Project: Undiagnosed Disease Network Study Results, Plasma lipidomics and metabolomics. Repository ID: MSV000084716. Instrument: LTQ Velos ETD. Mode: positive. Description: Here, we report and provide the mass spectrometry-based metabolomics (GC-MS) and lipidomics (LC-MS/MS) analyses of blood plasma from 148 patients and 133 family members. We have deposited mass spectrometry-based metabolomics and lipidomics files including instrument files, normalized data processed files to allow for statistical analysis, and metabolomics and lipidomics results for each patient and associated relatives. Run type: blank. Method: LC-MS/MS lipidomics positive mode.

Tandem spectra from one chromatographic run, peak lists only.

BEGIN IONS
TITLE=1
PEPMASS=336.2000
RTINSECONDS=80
318.2083 100
319.1379 48
276.2354 18
123.0263 13
101.1225 10
113.1328 10
115.1099 9
125.0788 9
301.2620 8
247.1871 7
300.2410 7
294.2540 6
273.2446 6
248.1681 6
99.1015 6
157.0055 6
308.3244 6
249.2066 5
END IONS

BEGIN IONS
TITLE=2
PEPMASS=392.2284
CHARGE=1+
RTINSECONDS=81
375.1654 100
374.3026 60
157.0754 31
113.0465 30
357.2479 29
97.0830 19
329.1834 16
115.1518 13
262.2657 12
332.2665 11
109.1388 11
341.2361 11
347.1446 10
111.1308 10
123.1522 9
373.2610 9
149.1831 9
101.1382 7
END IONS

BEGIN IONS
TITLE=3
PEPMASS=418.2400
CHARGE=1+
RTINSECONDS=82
401.1994 100
383.1308 25
373.2032 20
400.2302 17
341.0904 13
355.2179 12
418.2418 11
157.0771 10
123.1120 7
97.0823 7
99.0971 7
358.1965 6
113.0791 6
227.0709 6
169.1275 6
111.0523 5
139.1689 5
288.2164 4
END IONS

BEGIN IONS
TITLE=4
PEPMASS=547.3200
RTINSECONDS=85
529.4232 100
530.2972 76
417.3268 51
487.3725 37
528.5875 32
489.1775 29
512.3923 24
503.2549 22
449.1374 17
501.3419 14
485.3045 14
473.3415 14
443.2675 13
459.2914 12
511.5641 12
427.2866 10
243.1754 10
291.1653 10
END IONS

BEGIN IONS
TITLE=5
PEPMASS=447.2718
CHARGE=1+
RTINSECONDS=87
431.2064 100
413.1762 43
318.3082 33
430.3396 28
169.0900 24
123.1415 16
113.0886 15
371.1711 14
115.1566 14
157.1497 14
385.1481 13
99.0716 13
109.0935 12
97.0863 12
111.0664 9
125.0786 8
187.1699 8
204.1911 7
END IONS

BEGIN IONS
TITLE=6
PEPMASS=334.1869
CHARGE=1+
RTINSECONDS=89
317.1193 100
316.2771 40
101.0485 36
113.0477 30
157.0649 29
169.1133 20
97.1258 20
109.0954 19
115.1257 17
171.1456 17
99.0741 15
215.1272 14
167.0747 13
111.1444 11
243.1976 10
187.0921 9
299.1718 8
141.1260 8
END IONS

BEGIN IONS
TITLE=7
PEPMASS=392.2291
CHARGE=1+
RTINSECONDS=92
375.1906 100
374.3158 51
357.1994 51
157.1583 33
99.0431 32
113.0157 27
329.1927 21
115.1061 19
97.0779 18
262.1865 13
341.2995 11
171.1515 11
169.0811 11
111.1251 10
356.3699 10
109.0583 9
384.2694 9
280.1146 8
END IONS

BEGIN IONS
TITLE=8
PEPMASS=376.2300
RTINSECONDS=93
359.1994 100
157.0709 47
341.1184 44
99.0606 33
358.3174 18
331.1735 11
113.1142 10
299.1520 9
111.1383 8
123.1430 8
169.1207 8
115.1292 7
313.2223 6
246.1697 6
141.1841 5
215.1543 5
301.2691 5
END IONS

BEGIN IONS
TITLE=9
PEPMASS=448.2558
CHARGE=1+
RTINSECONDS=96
431.2086 100
430.4738 36
318.1782 31
413.2691 31
169.1408 28
99.0342 17
385.1721 17
371.0820 15
123.0903 15
113.0035 15
157.0643 15
115.1251 14
97.0550 12
111.0948 10
403.4053 10
141.0976 10
204.0957 10
100.9880 10
END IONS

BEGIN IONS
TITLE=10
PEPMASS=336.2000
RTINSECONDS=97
318.1616 100
319.0657 58
123.0958 19
290.3297 13
113.1264 13
131.1460 11
278.1584 11
97.1103 10
222.0967 10
262.0800 9
111.1489 9
164.1293 9
157.1827 7
301.2099 7
99.1355 7
179.2120 7
206.2043 6
185.1753 6
END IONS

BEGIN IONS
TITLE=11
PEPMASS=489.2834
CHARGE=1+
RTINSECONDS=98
471.2791 100
472.2616 89
480.8657 53
429.2508 31
454.3148 29
401.2245 21
391.1029 20
443.2541 16
359.2459 16
431.1937 15
369.1273 12
399.1963 11
123.0998 11
375.3658 11
453.3078 10
313.2212 10
385.3276 9
425.4345 9
END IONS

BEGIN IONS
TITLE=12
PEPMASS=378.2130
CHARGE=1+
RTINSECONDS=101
361.1452 100
360.1366 83
99.0440 63
157.1122 63
115.1261 41
97.0588 41
248.1494 40
101.0475 38
113.0583 37
141.1105 34
111.0821 24
343.2631 24
123.1359 23
318.0747 23
315.3409 20
327.1741 17
139.1351 17
155.0889 15
END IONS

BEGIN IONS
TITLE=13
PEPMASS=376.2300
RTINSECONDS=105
359.2357 100
157.0452 47
99.0281 40
341.1493 35
358.3365 22
97.0436 13
331.1772 11
113.0417 11
169.0773 10
313.1977 8
115.0692 8
246.1491 7
111.1209 7
299.1614 7
123.1544 7
141.0812 5
171.1391 5
101.0951 5
END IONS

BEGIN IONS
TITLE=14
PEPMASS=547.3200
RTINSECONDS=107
529.4493 100
530.2629 56
417.2151 46
528.5673 45
487.2754 39
512.2617 23
448.9627 22
489.3249 21
503.3466 20
511.3104 17
502.5950 15
501.4907 14
415.2244 12
538.5748 11
473.1723 11
291.0912 10
483.3241 9
427.2646 9
END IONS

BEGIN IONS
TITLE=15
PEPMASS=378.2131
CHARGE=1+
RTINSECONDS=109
361.1479 100
360.2605 79
157.1218 57
99.0287 52
97.0461 34
115.0732 32
101.0569 28
141.0403 27
343.2269 27
113.0853 26
248.1545 25
123.0948 23
95.0561 20
111.0756 19
159.0859 16
317.9866 13
315.2161 13
155.1163 13
END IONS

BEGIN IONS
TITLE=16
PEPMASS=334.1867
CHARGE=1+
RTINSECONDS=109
317.1891 100
169.1798 27
113.1188 27
101.1028 25
171.1960 22
157.0775 20
109.1240 19
299.2539 19
99.1360 15
289.2099 15
115.1469 15
215.1241 13
167.0510 12
149.0834 10
271.2188 9
131.0743 9
141.1777 9
153.1747 8
END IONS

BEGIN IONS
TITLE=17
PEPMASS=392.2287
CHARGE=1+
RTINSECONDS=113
375.1784 100
374.2520 44
392.2295 38
357.1485 31
157.0837 27
99.0515 24
113.0155 22
97.0325 17
111.0952 12
122.9958 11
332.1764 11
115.0075 10
262.2472 10
101.0588 9
171.1147 9
329.2228 8
373.2653 7
148.9982 7
END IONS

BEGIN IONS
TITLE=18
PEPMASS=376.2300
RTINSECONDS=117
359.1505 100
157.0289 48
341.2213 38
99.0515 30
358.2263 16
113.1339 12
97.0641 10
331.3140 9
123.0846 8
141.0736 7
115.0535 7
299.1240 7
313.1517 6
111.1497 6
101.0900 5
125.0390 5
246.2924 5
169.1216 5
END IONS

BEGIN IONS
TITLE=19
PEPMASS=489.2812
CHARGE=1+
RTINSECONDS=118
471.2514 100
472.2185 76
480.8214 67
359.3049 26
429.0844 23
454.2318 18
401.2183 17
443.2527 14
431.2101 14
391.1834 13
426.1932 12
453.2396 11
444.2759 9
369.1888 9
357.2489 9
255.1314 8
315.1181 8
408.2104 7
END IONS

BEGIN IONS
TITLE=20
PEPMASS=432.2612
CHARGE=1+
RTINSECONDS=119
416.2565 100
415.2854 97
397.2822 16
398.3324 14
375.2978 11
388.3070 10
321.0208 10
373.2053 9
387.3061 9
345.3325 8
370.3241 7
274.9148 7
333.2420 7
389.2268 7
374.6611 6
99.0278 6
319.2496 6
313.1415 6
END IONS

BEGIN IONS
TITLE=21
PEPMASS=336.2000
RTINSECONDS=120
318.2374 100
319.1784 52
276.2547 22
114.9967 21
301.1914 19
99.0572 17
300.3683 14
101.0484 12
97.0978 12
222.2233 12
248.1501 9
269.2857 9
290.1774 9
285.1272 8
292.2388 8
111.1270 8
274.0528 7
113.0669 7
END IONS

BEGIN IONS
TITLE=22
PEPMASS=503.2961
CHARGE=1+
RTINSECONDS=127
486.3312 100
485.2393 95
468.3415 30
443.1976 27
373.2909 25
264.2765 21
445.2176 19
415.2848 16
405.2311 16
280.3499 13
459.2395 12
467.3439 12
440.3776 11
457.4539 10
286.2285 10
371.2545 10
345.0658 9
383.2281 8
END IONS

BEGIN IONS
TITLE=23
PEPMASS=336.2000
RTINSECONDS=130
318.2472 100
319.2138 41
290.2073 17
101.0378 12
113.1547 12
276.2298 11
123.0025 10
97.1348 10
115.0620 10
222.2193 9
301.1733 9
111.0316 8
300.3289 8
164.0934 8
139.1485 7
294.3676 7
273.1826 6
278.0290 6
END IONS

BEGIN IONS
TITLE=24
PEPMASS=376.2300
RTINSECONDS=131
359.1758 100
157.0643 50
99.0525 32
341.2021 29
358.4205 21
113.0469 10
299.1123 8
331.3033 8
169.0702 8
313.3376 6
115.1025 6
123.1205 5
301.1236 5
125.1478 5
141.1362 5
111.0935 5
109.1430 5
246.0984 5
END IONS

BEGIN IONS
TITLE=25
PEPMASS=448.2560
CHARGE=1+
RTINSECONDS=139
431.2131 100
413.2812 34
318.1686 33
169.0358 28
430.3628 23
385.2494 22
99.0920 18
115.0360 17
403.1743 16
97.0360 15
157.0130 15
123.0417 14
113.0163 13
109.0369 10
141.0791 10
204.0535 9
371.1924 9
429.7608 8
END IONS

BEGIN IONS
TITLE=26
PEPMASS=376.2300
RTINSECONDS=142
359.1526 100
157.0099 53
341.1375 41
99.0354 38
358.3990 26
331.2312 12
376.2353 12
97.1145 10
113.0763 10
169.1215 8
313.2479 7
141.1257 6
123.0808 6
111.0922 6
115.1434 6
299.1476 5
246.1779 5
301.0305 5
END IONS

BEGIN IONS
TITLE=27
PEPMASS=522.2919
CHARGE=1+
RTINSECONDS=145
504.4064 100
503.4989 84
505.3476 64
487.3573 26
392.2155 23
462.2934 20
123.0548 17
459.3256 16
157.0488 14
460.3397 11
113.0166 11
486.4648 11
115.0416 10
139.0871 10
434.3592 9
141.1385 9
111.1266 8
169.0690 8
END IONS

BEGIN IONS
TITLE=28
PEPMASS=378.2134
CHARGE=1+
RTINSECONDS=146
361.2538 100
360.2336 67
99.0364 57
157.0324 53
97.0534 36
115.0636 34
248.1590 33
141.1533 29
111.0741 27
113.0533 26
101.0475 23
343.2838 21
123.0729 19
342.3572 18
155.1119 16
359.4010 13
318.1957 13
95.0871 13
END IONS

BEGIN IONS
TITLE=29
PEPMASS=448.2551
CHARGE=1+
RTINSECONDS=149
431.2066 100
318.1852 40
430.4307 39
169.0371 27
413.1934 27
123.0192 20
115.0617 18
157.1262 18
113.0311 16
111.1155 13
141.0817 13
429.3886 12
97.0486 12
109.0619 11
124.9789 11
381.2433 11
187.0829 11
204.0955 10
END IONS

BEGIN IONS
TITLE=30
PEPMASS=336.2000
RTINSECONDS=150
318.2121 100
97.0648 76
111.0804 51
123.0802 51
115.0753 40
113.0592 39
121.0895 37
138.0923 29
318.1526 29
275.2042 28
174.7850 27
91.1053 27
95.9423 25
END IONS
